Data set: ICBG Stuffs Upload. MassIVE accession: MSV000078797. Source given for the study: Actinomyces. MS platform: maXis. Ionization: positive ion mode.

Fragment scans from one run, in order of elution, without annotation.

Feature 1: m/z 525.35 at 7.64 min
peak_mz: 525.35 445.54 412.84 365.22 314.90 279.14 195.09 184.89 179.15 82.89
Relative intensity: 100 22 22 21 21 20 20 40 20 22

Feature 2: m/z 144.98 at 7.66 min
peak_mz: 133.07 132.07 131.06 121.97 111.22 105.95 103.95
Relative intensity: 49 36 35 47 43 52 100

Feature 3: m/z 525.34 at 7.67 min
peak_mz: 525.41 525.35 525.25 523.36 522.00 511.83 494.26 295.93 249.13 235.13
Relative intensity: 27 100 25 25 26 24 30 26 25 26

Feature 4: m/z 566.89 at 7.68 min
peak_mz: 564.37 563.36 315.19 235.13 227.94 226.95 158.97 142.08 130.37 117.08
Relative intensity: 36 35 38 41 33 87 100 54 38 43

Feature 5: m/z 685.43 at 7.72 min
peak_mz: 685.44 683.45 682.43 657.41 641.35 628.49 619.28 495.81 195.07 53.15
Relative intensity: 59 100 42 98 42 42 41 54 44 41

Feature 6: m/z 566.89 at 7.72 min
peak_mz: 564.32 533.32 508.73 479.23 303.11 243.20 226.95 158.96 139.51 128.81
Relative intensity: 25 30 28 23 26 23 100 57 27 20

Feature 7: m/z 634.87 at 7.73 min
peak_mz: 617.38 475.34 359.30 335.21 298.92 259.03 251.14 226.95 158.96 155.08
Relative intensity: 41 41 41 43 44 52 49 100 87 42

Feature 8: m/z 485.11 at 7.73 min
peak_mz: 485.38 485.12 483.36 442.94 439.24 403.21 314.95 271.02 256.89 235.08
Relative intensity: 54 81 61 57 67 87 100 76 96 52

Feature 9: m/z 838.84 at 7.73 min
peak_mz: 615.83 553.45 520.79 516.90 431.91 401.84 380.19 362.92 226.95 158.97
Relative intensity: 25 22 26 22 26 25 23 47 100 40

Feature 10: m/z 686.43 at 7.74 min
peak_mz: 686.46 649.18 627.76 627.39 490.98 365.19 321.12 298.14 265.11 158.96
Relative intensity: 100 47 59 36 38 38 38 44 46 35

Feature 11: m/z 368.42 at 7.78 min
peak_mz: 368.50 368.42 324.32 235.07 228.45 213.06 187.16 158.34 96.68
Relative intensity: 18 100 16 29 14 22 19 2 20

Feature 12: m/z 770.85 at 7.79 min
peak_mz: 691.94 654.79 463.89 430.92 298.95 226.95 193.09 189.17 159.97 158.96
Relative intensity: 46 37 46 49 50 100 48 39 49 58

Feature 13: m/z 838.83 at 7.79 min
peak_mz: 564.82 530.86 430.92 350.79 257.92 252.12 226.95 219.83 217.62 158.97
Relative intensity: 20 24 27 20 19 19 100 30 18 28

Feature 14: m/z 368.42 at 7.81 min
peak_mz: 368.42 344.63 343.11 324.32 296.11 294.87 263.13 261.14 159.99 107.83
Relative intensity: 100 18 15 18 16 15 16 22 19 20

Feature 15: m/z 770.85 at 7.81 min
peak_mz: 770.47 689.07 654.93 362.93 226.95 209.98 159.97 158.96 132.07 116.24
Relative intensity: 17 18 22 22 100 16 16 16 16 16

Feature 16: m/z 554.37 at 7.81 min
peak_mz: 554.37 551.63 488.26 448.15 371.15 311.28 259.51 222.91 200.95 198.08
Relative intensity: 100 26 33 28 24 24 25 27 22 30

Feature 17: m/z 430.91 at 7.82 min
peak_mz: 429.32 311.30 289.22 226.94 223.16 184.89 180.96 159.99 158.96 61.39
Relative intensity: 32 36 34 51 30 32 37 47 100 34

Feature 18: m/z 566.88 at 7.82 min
peak_mz: 545.35 533.31 436.96 380.26 226.95 173.07 160.96 158.96 130.56 97.54
Relative intensity: 34 37 36 34 100 40 45 49 55 33

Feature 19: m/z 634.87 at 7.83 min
peak_mz: 517.31 496.31 412.82 361.17 242.06 226.95 206.04 158.96 129.09 83.63
Relative intensity: 34 32 35 32 39 100 34 45 35 35

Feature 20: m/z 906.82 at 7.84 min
peak_mz: 549.43 508.65 473.39 362.97 362.92 227.00 226.95 160.97 158.97 158.11
Relative intensity: 23 22 25 25 20 22 100 19 26 25

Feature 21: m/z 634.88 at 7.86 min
peak_mz: 614.39 510.83 371.23 277.19 238.12 226.95 218.09 195.09 158.97 145.01
Relative intensity: 43 41 42 44 48 100 45 50 92 44

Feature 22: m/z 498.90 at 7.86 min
peak_mz: 440.41 435.20 409.18 343.13 233.12 226.96 162.94 158.97 113.46 90.98
Relative intensity: 27 24 26 25 25 23 23 100 25 37

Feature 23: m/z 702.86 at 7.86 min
peak_mz: 700.63 700.59 699.97 681.11 611.51 385.31 228.95 226.95 191.06 158.96
Relative intensity: 22 23 25 27 22 23 23 100 22 39

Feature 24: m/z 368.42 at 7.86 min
peak_mz: 368.49 368.42 317.11 301.98 283.73 258.13 254.07 228.99 185.00 149.13
Relative intensity: 16 100 15 18 19 13 20 14 17 17

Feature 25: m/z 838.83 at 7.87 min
peak_mz: 836.23 751.73 692.82 548.81 430.94 363.93 362.92 294.94 226.95 158.96
Relative intensity: 56 25 25 26 38 25 46 38 100 26

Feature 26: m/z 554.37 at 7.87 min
peak_mz: 554.37 546.34 497.03 494.77 357.18 251.11 226.94 201.07 165.16 135.00
Relative intensity: 100 23 25 22 21 24 21 21 21 24

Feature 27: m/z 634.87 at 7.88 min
peak_mz: 635.08 600.47 566.36 329.07 261.15 226.95 226.61 159.11 158.96 45.18
Relative intensity: 21 22 21 21 26 100 23 21 54 21

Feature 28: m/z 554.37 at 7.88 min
peak_mz: 554.38 552.42 486.41 486.37 483.29 426.81 327.17 271.14 207.13 158.96
Relative intensity: 100 22 21 25 28 21 20 23 20 28

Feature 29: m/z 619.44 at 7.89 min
peak_mz: 619.44 617.41 583.34 532.35 497.83 402.83 150.08 137.06 134.97 71.18
Relative intensity: 100 78 40 40 43 48 43 43 44 37

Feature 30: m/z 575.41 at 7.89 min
peak_mz: 575.41 573.41 552.70 372.16 371.15 357.15 322.89 291.23 289.21 216.89
Relative intensity: 100 42 38 28 74 29 29 29 27 38

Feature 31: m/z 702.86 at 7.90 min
peak_mz: 702.81 700.97 700.84 661.77 528.84 438.78 362.93 226.95 184.25 158.96
Relative intensity: 26 22 25 20 28 22 20 100 20 57

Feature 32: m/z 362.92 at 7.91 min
peak_mz: 361.26 347.21 299.35 261.13 230.03 226.95 160.97 158.96 90.98 61.05
Relative intensity: 35 27 26 30 39 50 28 100 37 39

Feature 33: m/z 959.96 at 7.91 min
peak_mz: 790.66 737.49 693.74 658.93 646.76 226.96 183.58 162.95 158.97 146.99
Relative intensity: 42 52 47 44 57 100 56 45 62 48

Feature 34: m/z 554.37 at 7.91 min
peak_mz: 554.37 554.29 552.35 551.37 405.79 342.17 331.31 312.87 226.95 213.02
Relative intensity: 100 12 11 11 11 9 11 11 11 11

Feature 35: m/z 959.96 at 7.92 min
peak_mz: 690.75 681.88 649.38 580.73 552.90 456.63 371.15 233.08 158.97 158.28
Relative intensity: 70 53 57 54 54 59 58 55 100 63

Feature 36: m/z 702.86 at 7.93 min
peak_mz: 659.39 525.86 514.87 490.84 456.84 400.31 362.92 226.95 155.07 133.07
Relative intensity: 14 12 12 12 12 12 16 100 12 15

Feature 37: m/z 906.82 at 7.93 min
peak_mz: 693.68 581.32 431.92 430.92 362.92 357.13 294.94 283.28 226.95 158.96
Relative intensity: 15 16 20 39 46 15 22 15 100 47

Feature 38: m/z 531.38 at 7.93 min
peak_mz: 531.38 531.29 529.45 529.40 504.36 392.84 341.26 267.11 235.13 226.95
Relative intensity: 100 24 32 30 27 27 32 28 27 29

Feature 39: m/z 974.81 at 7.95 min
peak_mz: 783.91 486.89 434.89 362.93 315.20 263.12 226.95 226.70 192.09 144.61
Relative intensity: 24 22 29 31 27 25 100 20 20 22

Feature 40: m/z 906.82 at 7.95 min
peak_mz: 855.62 430.91 385.81 362.93 335.18 294.94 227.96 226.95 158.96 135.01
Relative intensity: 21 51 19 65 19 20 25 100 37 21

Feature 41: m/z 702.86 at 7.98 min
peak_mz: 700.98 660.10 659.27 573.42 457.15 348.90 226.95 177.09 158.96 125.02
Relative intensity: 23 19 28 20 20 20 100 20 61 19

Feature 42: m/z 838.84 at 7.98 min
peak_mz: 517.46 430.92 279.15 261.23 227.96 226.95 194.33 158.96 64.78 56.74
Relative intensity: 26 37 29 27 43 100 31 75 44 26

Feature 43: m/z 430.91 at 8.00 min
peak_mz: 429.33 387.32 356.10 347.58 342.18 300.89 158.97 149.02 147.11 101.28
Relative intensity: 38 33 40 43 33 36 100 48 41 49

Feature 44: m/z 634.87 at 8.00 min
peak_mz: 598.94 582.25 581.24 525.16 407.21 337.02 261.01 226.95 158.96 147.12
Relative intensity: 32 54 53 41 32 86 37 55 100 39

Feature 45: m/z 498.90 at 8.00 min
peak_mz: 499.26 464.38 378.86 360.20 326.83 226.95 195.09 158.96 122.11 90.98
Relative intensity: 27 35 32 37 27 53 27 100 34 30

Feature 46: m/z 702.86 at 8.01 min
peak_mz: 699.96 662.29 661.29 660.29 659.28 362.92 275.20 226.95 159.00 158.96
Relative intensity: 6 8 25 37 100 9 6 43 7 22

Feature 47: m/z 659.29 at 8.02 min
peak_mz: 659.29 659.17 657.37 623.39 392.34 391.16 257.15 252.14 153.05 46.91
Relative intensity: 100 5 4 3 3 9 3 3 3 3

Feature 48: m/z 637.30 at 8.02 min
peak_mz: 637.30 582.25 581.24 526.18 525.18 394.09 393.09 338.03 337.02 147.12
Relative intensity: 24 40 100 28 46 25 93 23 94 35

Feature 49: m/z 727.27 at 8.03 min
peak_mz: 686.46 685.43 677.30 677.29 662.29 661.29 660.29 659.29 630.43 361.16
Relative intensity: 8 8 7 7 7 12 36 100 7 9

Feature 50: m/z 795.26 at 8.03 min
peak_mz: 728.27 662.28 661.31 660.29 659.29 401.97 356.33 226.96 158.15 139.04
Relative intensity: 8 8 15 45 100 9 8 17 8 9

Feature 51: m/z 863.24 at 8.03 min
peak_mz: 660.29 659.34 659.28 638.77 612.89 543.91 515.10 375.07 226.95 158.97
Relative intensity: 42 26 100 24 23 26 23 24 55 48

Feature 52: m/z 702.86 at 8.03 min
peak_mz: 677.31 662.29 661.29 660.29 659.29 477.87 391.16 294.94 226.95 158.97
Relative intensity: 4 6 11 50 100 4 5 5 18 6

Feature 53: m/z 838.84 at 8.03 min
peak_mz: 430.92 383.24 362.92 228.95 227.96 226.95 198.14 196.94 162.94 158.96
Relative intensity: 29 26 37 27 27 100 26 31 27 68

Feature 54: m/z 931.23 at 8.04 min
peak_mz: 927.70 659.28 521.79 385.17 295.15 227.96 226.95 174.99 158.96 151.05
Relative intensity: 25 74 23 23 25 23 100 29 36 23

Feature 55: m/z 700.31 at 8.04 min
peak_mz: 678.31 677.28 662.30 661.29 660.29 660.09 659.29 391.16 226.95 158.96
Relative intensity: 3 4 3 4 41 4 100 4 16 4

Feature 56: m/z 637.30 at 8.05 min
peak_mz: 582.24 581.24 526.19 525.18 393.09 337.02 226.95 158.97 147.12 141.07
Relative intensity: 31 100 60 47 46 91 34 31 31 28

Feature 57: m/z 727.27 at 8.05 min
peak_mz: 727.62 706.82 685.44 666.98 660.29 659.35 659.29 605.59 184.89 119.10
Relative intensity: 23 21 24 23 39 31 100 22 33 20

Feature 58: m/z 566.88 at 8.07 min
peak_mz: 564.34 563.38 228.97 227.96 226.95 224.14 159.97 158.96 158.93 119.09
Relative intensity: 19 21 26 17 66 19 26 100 21 23

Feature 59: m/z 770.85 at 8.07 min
peak_mz: 745.47 611.06 484.89 430.92 428.26 363.92 349.14 273.14 227.95 226.95
Relative intensity: 16 12 14 15 13 13 16 14 13 100

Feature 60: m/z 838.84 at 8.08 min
peak_mz: 838.55 701.46 521.32 457.28 430.92 362.93 300.00 227.96 226.95 158.96
Relative intensity: 15 14 13 14 23 42 13 29 100 43

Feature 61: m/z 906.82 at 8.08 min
peak_mz: 634.73 430.92 363.92 362.93 334.83 286.92 226.95 220.94 158.96 50.65
Relative intensity: 26 28 31 61 26 35 100 32 48 26

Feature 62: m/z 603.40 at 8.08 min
peak_mz: 603.51 603.40 601.38 496.83 363.19 355.14 347.11 272.22 226.95 158.96
Relative intensity: 23 100 25 24 24 28 25 22 21 21

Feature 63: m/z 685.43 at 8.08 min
peak_mz: 685.43 683.63 682.56 583.39 489.38 414.86 404.95 230.93 146.29 117.24
Relative intensity: 100 41 26 25 26 24 26 32 32 27

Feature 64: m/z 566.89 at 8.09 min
peak_mz: 565.35 564.39 459.30 322.87 226.95 162.94 158.96 139.12 90.98 82.39
Relative intensity: 29 33 24 30 71 23 100 21 23 21

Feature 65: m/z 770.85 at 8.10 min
peak_mz: 548.94 450.46 441.93 430.92 385.27 362.92 226.98 226.95 158.97 128.96
Relative intensity: 19 17 16 18 17 17 19 100 17 19

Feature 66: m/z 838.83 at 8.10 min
peak_mz: 808.57 772.55 586.78 430.91 362.92 289.09 226.95 158.97 115.36 95.57
Relative intensity: 13 13 13 19 18 13 100 21 12 12

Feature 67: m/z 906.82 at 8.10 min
peak_mz: 812.20 693.90 498.90 426.15 363.93 362.93 329.24 294.94 226.95 158.96
Relative intensity: 25 19 21 22 19 42 25 32 100 62

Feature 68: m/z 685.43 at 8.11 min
peak_mz: 685.44 645.35 643.79 624.70 612.42 354.29 333.20 311.23 226.95 195.13
Relative intensity: 100 51 52 54 55 55 56 51 85 55

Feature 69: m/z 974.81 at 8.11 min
peak_mz: 643.51 634.42 498.90 430.92 362.92 338.88 336.91 307.15 294.93 226.95
Relative intensity: 27 25 32 59 53 26 25 26 27 100

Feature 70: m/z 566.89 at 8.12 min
peak_mz: 447.85 362.86 353.27 281.91 230.93 226.98 226.95 166.39 158.96 123.11
Relative intensity: 28 51 25 23 23 26 100 34 67 28

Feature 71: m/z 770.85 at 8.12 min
peak_mz: 770.56 530.42 528.40 452.01 405.33 362.94 227.01 226.95 158.97 138.42
Relative intensity: 21 20 21 23 25 32 20 100 42 21

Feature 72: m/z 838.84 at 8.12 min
peak_mz: 521.76 430.91 362.93 340.84 294.94 227.00 226.95 217.09 185.12 158.96
Relative intensity: 16 34 41 22 31 22 100 15 16 38

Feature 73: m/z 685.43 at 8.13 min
peak_mz: 685.43 683.60 682.65 663.07 625.94 580.11 474.92 322.15 278.90 267.10
Relative intensity: 100 15 16 17 16 15 15 19 18 17

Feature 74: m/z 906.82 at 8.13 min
peak_mz: 603.18 503.94 431.92 430.91 362.92 246.20 226.95 181.09 172.03 158.97
Relative intensity: 25 25 29 45 31 28 100 28 23 33

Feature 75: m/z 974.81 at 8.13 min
peak_mz: 885.45 498.92 430.92 362.95 311.21 254.16 226.95 158.97 147.20 85.90
Relative intensity: 27 84 89 26 30 27 100 42 34 25

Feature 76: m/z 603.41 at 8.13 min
peak_mz: 603.41 601.44 582.88 437.21 371.24 235.13 231.92 179.10 174.93 158.96
Relative intensity: 100 29 28 29 28 31 29 30 33 57

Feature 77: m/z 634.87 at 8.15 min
peak_mz: 634.89 531.41 227.95 226.95 198.12 158.97 96.53 73.10 66.54 61.41
Relative intensity: 19 18 24 100 19 64 18 19 21 21

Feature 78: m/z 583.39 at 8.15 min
peak_mz: 583.39 583.09 537.70 465.93 456.86 413.82 305.17 226.96 121.56 101.10
Relative intensity: 100 37 28 26 28 34 27 33 34 30

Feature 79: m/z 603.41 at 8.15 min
peak_mz: 603.40 601.46 447.29 420.83 372.18 365.23 277.19 158.97 129.99 117.57
Relative intensity: 100 32 17 18 17 19 14 24 15 21

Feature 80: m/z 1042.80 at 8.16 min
peak_mz: 974.64 728.98 696.23 498.90 431.92 430.91 362.92 349.19 226.95 178.03
Relative intensity: 31 47 36 49 29 95 75 29 100 29

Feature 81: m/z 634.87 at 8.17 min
peak_mz: 586.05 373.30 364.30 230.93 226.95 171.10 159.97 158.97 135.01 90.02
Relative intensity: 22 21 25 22 100 21 23 54 21 25

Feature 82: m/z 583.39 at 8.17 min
peak_mz: 583.39 583.25 575.86 564.67 563.38 358.82 351.15 346.85 242.92 209.09
Relative intensity: 100 15 14 15 14 15 14 13 20 14

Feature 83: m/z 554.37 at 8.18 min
peak_mz: 554.37 552.38 551.33 518.36 484.79 304.86 276.92 230.94 226.96 213.01
Relative intensity: 100 24 25 24 27 29 27 25 36 28

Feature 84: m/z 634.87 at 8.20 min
peak_mz: 614.75 610.08 604.93 263.14 235.13 230.93 226.95 179.07 158.96 90.98
Relative intensity: 20 21 21 22 20 27 100 19 29 27

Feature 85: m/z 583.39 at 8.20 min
peak_mz: 583.48 583.39 581.39 546.33 482.91 445.36 325.06 226.95 222.91 158.97
Relative intensity: 17 100 15 15 13 13 13 20 14 13

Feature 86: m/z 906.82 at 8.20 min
peak_mz: 904.63 740.18 703.27 564.08 362.93 362.92 236.19 235.13 226.95 158.97
Relative intensity: 18 18 17 20 16 29 18 17 100 22

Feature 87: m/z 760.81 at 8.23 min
peak_mz: 760.60 758.02 757.94 746.50 735.82 489.83 346.89 284.90 216.92 158.96
Relative intensity: 54 45 47 42 56 50 43 40 44 100

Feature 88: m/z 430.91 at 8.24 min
peak_mz: 429.33 235.14 226.96 177.02 162.94 160.97 158.96 124.12 112.50 57.49
Relative intensity: 38 52 75 39 38 42 100 38 41 43

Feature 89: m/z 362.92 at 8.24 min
peak_mz: 303.15 238.14 226.95 178.74 158.97 119.08 90.98 89.30 55.42 48.38
Relative intensity: 35 47 39 62 100 37 41 31 35 40

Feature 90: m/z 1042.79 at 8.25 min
peak_mz: 891.25 685.44 557.19 540.95 498.90 432.91 430.91 430.87 226.95 158.96
Relative intensity: 25 24 26 23 38 29 61 25 100 51

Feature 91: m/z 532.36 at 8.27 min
peak_mz: 532.37 496.83 487.07 465.27 387.13 314.80 250.83 230.94 226.95 199.09
Relative intensity: 100 51 70 52 45 42 47 51 66 46

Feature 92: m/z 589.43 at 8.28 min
peak_mz: 589.52 589.42 586.69 554.35 315.16 252.88 233.07 226.95 172.07 130.43
Relative intensity: 27 100 23 23 23 32 23 22 25 22

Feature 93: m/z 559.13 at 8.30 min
peak_mz: 559.41 559.13 448.89 395.00 377.28 334.85 240.94 199.16 173.06 165.06
Relative intensity: 32 100 31 30 31 31 34 31 36 29

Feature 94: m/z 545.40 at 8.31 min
peak_mz: 545.41 542.34 519.97 510.33 487.29 483.46 461.27 408.52 358.27 351.26
Relative intensity: 100 27 27 31 25 32 31 25 27 25

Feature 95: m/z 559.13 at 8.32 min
peak_mz: 559.12 557.42 556.40 513.39 342.31 339.18 330.24 225.08 195.06 193.08
Relative intensity: 100 43 31 33 34 33 29 29 39 29

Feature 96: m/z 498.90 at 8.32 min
peak_mz: 496.34 379.74 297.93 256.12 230.93 228.96 227.95 158.96 158.18 102.91
Relative intensity: 28 18 21 18 17 17 16 100 17 25

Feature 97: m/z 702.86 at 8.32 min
peak_mz: 677.77 590.06 362.92 300.92 298.91 294.94 226.95 198.71 158.96 78.45
Relative intensity: 19 19 24 18 30 19 100 18 52 22

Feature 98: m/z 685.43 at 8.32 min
peak_mz: 685.60 685.57 685.43 683.52 460.83 421.19 298.15 283.26 230.93 164.08
Relative intensity: 33 29 100 29 22 21 21 21 24 21

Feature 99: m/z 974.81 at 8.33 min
peak_mz: 646.84 566.90 498.77 467.25 430.91 362.93 301.23 226.95 223.95 223.09
Relative intensity: 33 44 33 25 67 94 27 100 30 31

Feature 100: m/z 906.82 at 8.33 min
peak_mz: 498.92 497.35 430.91 362.92 294.93 235.05 226.95 160.97 158.96 101.58
Relative intensity: 21 17 61 46 34 16 100 26 48 17
